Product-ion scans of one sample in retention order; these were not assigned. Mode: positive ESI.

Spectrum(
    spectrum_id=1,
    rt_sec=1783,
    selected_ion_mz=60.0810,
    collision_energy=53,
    mzs=np.array([60.081,60.045]),
    intensities=np.array([999,135])
)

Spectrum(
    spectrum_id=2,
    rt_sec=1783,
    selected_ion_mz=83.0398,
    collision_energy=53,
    mzs=np.array([51.312,71.523,56.552]),
    intensities=np.array([999,919,779])
)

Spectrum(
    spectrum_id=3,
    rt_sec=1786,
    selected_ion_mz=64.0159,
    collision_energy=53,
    mzs=np.array([64.019,56.717]),
    intensities=np.array([999,573])
)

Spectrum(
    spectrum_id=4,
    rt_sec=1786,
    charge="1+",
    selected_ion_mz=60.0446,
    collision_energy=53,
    mzs=np.array([60.081,60.045]),
    intensities=np.array([999,127])
)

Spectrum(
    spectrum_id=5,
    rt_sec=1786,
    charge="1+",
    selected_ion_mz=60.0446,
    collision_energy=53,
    mzs=np.array([53.505]),
    intensities=np.array([999])
)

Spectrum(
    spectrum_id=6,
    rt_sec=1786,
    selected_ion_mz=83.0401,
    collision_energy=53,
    mzs=np.array([71.093,77.837,79.855,71.490,52.015,68.854]),
    intensities=np.array([999,970,918,907,888,869])
)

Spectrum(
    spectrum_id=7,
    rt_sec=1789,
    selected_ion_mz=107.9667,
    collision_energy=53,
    mzs=np.array([63.000,72.081,82.983,61.027,70.088,63.058]),
    intensities=np.array([999,386,318,301,301,272])
)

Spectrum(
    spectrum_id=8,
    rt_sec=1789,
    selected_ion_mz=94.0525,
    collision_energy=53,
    mzs=np.array([52.018,92.004,67.042,59.926]),
    intensities=np.array([999,647,593,471])
)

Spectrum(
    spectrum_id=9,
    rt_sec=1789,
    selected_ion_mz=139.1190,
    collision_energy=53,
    mzs=np.array([92.110,98.060,93.045,121.040,122.033,124.996]),
    intensities=np.array([999,774,471,451,436,400])
)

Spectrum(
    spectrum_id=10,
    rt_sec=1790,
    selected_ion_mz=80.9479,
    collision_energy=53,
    mzs=np.array([54.034,53.998]),
    intensities=np.array([999,465])
)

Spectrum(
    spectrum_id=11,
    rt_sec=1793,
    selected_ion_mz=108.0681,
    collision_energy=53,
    mzs=np.array([63.000,92.002,67.042,54.007]),
    intensities=np.array([999,461,330,277])
)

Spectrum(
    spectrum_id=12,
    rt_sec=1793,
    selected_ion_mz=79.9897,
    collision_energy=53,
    mzs=np.array([53.504]),
    intensities=np.array([999])
)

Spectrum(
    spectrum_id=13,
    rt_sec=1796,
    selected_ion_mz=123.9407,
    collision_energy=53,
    mzs=np.array([77.091,61.065,93.950,72.966]),
    intensities=np.array([999,603,476,386])
)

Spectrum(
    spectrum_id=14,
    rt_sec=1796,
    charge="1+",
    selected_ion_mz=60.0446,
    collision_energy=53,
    mzs=np.array([57.404,51.391,57.162,58.321,55.078]),
    intensities=np.array([999,954,949,868,855])
)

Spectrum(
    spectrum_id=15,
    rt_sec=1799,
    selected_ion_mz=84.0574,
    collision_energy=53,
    mzs=np.array([56.050,53.002,71.096,67.087]),
    intensities=np.array([999,533,394,358])
)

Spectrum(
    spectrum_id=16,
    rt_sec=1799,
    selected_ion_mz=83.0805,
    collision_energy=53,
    mzs=np.array([69.802,54.125]),
    intensities=np.array([999,862])
)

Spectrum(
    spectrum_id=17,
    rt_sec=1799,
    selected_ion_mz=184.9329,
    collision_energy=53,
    mzs=np.array([171.294,69.591,90.745,73.468,130.628,81.796,74.279,119.050,83.060,60.328,64.353,72.348,64.281]),
    intensities=np.array([999,960,915,901,850,827,790,785,773,766,723,717,698])
)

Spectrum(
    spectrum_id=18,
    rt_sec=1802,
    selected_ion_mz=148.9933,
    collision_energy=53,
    mzs=np.array([57.713,144.919,91.410,72.904,112.373,54.937,56.566,57.254,50.614]),
    intensities=np.array([999,975,894,889,850,842,790,753,748])
)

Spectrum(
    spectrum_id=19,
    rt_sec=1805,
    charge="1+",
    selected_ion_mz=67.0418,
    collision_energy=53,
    mzs=np.array([57.064,62.498,53.364,53.927]),
    intensities=np.array([999,836,770,736])
)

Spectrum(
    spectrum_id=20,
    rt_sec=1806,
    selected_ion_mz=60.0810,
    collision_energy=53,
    mzs=np.array([60.081,60.045]),
    intensities=np.array([999,108])
)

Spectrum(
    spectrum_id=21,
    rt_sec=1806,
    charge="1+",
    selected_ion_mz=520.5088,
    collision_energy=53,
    mzs=np.array([520.510,91.999,92.006,55.055,264.267,81.070,306.718,67.054,336.349,89.941]),
    intensities=np.array([999,398,306,207,173,150,140,136,135,129])
)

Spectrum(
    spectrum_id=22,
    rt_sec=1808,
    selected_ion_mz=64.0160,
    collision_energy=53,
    mzs=np.array([64.018,50.234,50.200,61.005]),
    intensities=np.array([999,421,413,392])
)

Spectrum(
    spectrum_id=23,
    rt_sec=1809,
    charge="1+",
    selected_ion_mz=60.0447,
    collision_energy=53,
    mzs=np.array([60.081,60.045]),
    intensities=np.array([999,120])
)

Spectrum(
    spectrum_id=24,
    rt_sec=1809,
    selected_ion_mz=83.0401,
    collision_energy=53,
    mzs=np.array([83.060]),
    intensities=np.array([999])
)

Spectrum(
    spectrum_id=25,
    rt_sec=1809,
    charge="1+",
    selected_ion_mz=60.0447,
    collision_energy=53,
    mzs=np.array([54.487]),
    intensities=np.array([999])
)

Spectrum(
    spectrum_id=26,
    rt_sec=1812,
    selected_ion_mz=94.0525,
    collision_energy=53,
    mzs=np.array([52.019,59.077,67.042]),
    intensities=np.array([999,490,472])
)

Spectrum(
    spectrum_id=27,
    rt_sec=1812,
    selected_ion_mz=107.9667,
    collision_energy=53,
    mzs=np.array([63.000,67.042,80.027,62.957,75.983]),
    intensities=np.array([999,426,413,364,324])
)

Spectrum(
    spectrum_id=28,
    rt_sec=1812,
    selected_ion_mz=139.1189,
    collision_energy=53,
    mzs=np.array([121.040,98.060,92.110,95.873,72.045,125.027]),
    intensities=np.array([999,772,707,469,455,440])
)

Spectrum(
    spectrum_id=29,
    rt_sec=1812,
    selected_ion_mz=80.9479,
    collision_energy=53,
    mzs=np.array([54.034,53.998]),
    intensities=np.array([999,441])
)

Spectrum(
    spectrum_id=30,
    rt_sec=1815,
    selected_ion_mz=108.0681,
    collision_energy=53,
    mzs=np.array([63.000,87.226,50.400]),
    intensities=np.array([999,422,350])
)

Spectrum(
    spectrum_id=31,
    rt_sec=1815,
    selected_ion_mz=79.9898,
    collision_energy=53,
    mzs=np.array([55.436,61.208]),
    intensities=np.array([999,840])
)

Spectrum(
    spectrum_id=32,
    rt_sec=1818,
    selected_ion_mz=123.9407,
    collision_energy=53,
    mzs=np.array([77.092,92.002]),
    intensities=np.array([999,409])
)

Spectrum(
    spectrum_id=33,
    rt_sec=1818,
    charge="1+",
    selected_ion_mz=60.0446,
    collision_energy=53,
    mzs=np.array([51.955,54.258]),
    intensities=np.array([999,886])
)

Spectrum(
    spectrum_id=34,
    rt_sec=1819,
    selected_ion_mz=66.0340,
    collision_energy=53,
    mzs=np.array([66.034,56.216,53.651,53.003]),
    intensities=np.array([999,59,55,39])
)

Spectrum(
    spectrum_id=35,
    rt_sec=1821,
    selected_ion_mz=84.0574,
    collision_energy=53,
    mzs=np.array([56.050,52.628]),
    intensities=np.array([999,308])
)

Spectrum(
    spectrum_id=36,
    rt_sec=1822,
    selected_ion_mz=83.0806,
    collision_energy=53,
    mzs=np.array([66.799,60.929,75.704,54.164,61.765,58.492]),
    intensities=np.array([999,997,968,844,840,725])
)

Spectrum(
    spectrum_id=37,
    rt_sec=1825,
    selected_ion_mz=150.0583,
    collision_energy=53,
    mzs=np.array([61.011,56.050,104.053]),
    intensities=np.array([999,994,525])
)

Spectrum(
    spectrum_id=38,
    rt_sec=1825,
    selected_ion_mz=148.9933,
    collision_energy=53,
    mzs=np.array([141.086,91.632,114.251,72.465,86.639,54.315,54.396,60.023,60.478,60.405,53.399]),
    intensities=np.array([999,927,918,869,867,848,831,798,743,731,658])
)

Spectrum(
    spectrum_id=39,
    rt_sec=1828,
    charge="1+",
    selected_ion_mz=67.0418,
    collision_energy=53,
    mzs=np.array([60.372,59.390,53.626]),
    intensities=np.array([999,975,881])
)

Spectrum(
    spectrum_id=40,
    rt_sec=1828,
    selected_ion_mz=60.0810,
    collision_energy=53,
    mzs=np.array([60.081,60.045,58.978]),
    intensities=np.array([999,90,6])
)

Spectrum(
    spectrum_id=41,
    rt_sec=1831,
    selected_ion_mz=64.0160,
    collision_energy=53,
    mzs=np.array([64.018,54.652,50.101]),
    intensities=np.array([999,456,422])
)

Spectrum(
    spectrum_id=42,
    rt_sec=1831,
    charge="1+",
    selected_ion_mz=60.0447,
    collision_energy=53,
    mzs=np.array([60.081,60.045]),
    intensities=np.array([999,106])
)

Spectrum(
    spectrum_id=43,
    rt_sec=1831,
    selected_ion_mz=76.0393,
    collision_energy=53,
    mzs=np.array([58.065,72.715,68.891,73.346,51.324]),
    intensities=np.array([999,400,399,330,294])
)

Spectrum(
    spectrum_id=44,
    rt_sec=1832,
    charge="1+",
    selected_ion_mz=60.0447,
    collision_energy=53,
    mzs=np.array([57.623]),
    intensities=np.array([999])
)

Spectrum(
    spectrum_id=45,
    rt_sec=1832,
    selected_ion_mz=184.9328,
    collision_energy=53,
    mzs=np.array([92.003,108.133,95.104,89.020]),
    intensities=np.array([999,473,436,372])
)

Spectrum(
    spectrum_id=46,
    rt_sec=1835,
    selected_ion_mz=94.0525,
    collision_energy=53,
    mzs=np.array([52.019,92.003,68.919,66.905]),
    intensities=np.array([999,950,654,603])
)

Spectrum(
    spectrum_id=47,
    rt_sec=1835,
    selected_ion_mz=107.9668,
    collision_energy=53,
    mzs=np.array([63.000,103.568,97.424]),
    intensities=np.array([999,338,337])
)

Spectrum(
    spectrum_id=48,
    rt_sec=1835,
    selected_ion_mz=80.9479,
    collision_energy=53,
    mzs=np.array([54.034,53.998]),
    intensities=np.array([999,492])
)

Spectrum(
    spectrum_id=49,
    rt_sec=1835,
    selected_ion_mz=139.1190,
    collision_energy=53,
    mzs=np.array([92.110,121.040,98.060,93.044]),
    intensities=np.array([999,774,598,341])
)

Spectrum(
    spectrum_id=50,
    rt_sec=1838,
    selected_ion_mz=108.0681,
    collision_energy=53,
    mzs=np.array([63.000,62.068]),
    intensities=np.array([999,259])
)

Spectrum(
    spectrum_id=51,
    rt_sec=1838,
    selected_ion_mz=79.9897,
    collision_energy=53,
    mzs=np.array([53.022,52.828,68.151,50.495]),
    intensities=np.array([999,930,878,842])
)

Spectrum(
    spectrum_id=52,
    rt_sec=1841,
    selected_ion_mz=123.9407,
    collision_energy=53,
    mzs=np.array([77.091,116.112,104.894,56.966,68.067]),
    intensities=np.array([999,306,291,262,255])
)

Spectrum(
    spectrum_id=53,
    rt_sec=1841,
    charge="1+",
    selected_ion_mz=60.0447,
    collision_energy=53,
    mzs=np.array([51.673,53.146]),
    intensities=np.array([999,955])
)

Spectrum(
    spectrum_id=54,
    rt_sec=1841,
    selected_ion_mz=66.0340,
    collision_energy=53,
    mzs=np.array([66.034,53.446,57.075,54.903,50.966]),
    intensities=np.array([999,54,39,38,37])
)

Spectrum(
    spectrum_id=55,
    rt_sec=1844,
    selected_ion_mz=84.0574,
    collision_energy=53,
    mzs=np.array([56.050,53.003]),
    intensities=np.array([999,334])
)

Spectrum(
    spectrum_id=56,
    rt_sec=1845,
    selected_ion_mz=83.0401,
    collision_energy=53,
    mzs=np.array([77.223,68.584,60.060]),
    intensities=np.array([999,887,815])
)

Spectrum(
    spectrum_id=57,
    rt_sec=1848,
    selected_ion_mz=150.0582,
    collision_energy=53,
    mzs=np.array([56.050,61.011,104.053,90.038,51.002]),
    intensities=np.array([999,733,609,474,404])
)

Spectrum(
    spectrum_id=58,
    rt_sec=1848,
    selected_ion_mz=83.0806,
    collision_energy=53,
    mzs=np.array([55.653]),
    intensities=np.array([999])
)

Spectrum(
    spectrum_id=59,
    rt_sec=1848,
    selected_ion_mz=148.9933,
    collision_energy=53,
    mzs=np.array([92.001,102.554,72.241,90.056,71.469,87.813,50.148,54.102]),
    intensities=np.array([999,907,892,886,805,764,739,722])
)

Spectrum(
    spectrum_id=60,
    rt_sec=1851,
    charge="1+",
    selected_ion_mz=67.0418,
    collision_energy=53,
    mzs=np.array([56.563,62.495]),
    intensities=np.array([999,964])
)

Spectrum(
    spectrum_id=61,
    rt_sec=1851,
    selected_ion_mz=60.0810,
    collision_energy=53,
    mzs=np.array([60.081,60.045]),
    intensities=np.array([999,94])
)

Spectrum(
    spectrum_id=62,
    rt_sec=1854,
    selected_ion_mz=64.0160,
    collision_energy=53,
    mzs=np.array([64.018,56.130,57.796]),
    intensities=np.array([999,671,641])
)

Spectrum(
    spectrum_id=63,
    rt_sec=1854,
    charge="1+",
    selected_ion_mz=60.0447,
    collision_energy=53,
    mzs=np.array([60.081,60.045]),
    intensities=np.array([999,117])
)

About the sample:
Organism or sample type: Mus musculus
Mass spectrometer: Thermo Q Exactive Orbitrap
Time: 4 h after injection
Material: duodenum intestinal content
Treatment: vehicle (saline)
Sample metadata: chromatography: HILIC; Merck SeQuant ZIC-HILIC (150 x 2.1 mm, 5 µm); sample source: Intestinal content
Study: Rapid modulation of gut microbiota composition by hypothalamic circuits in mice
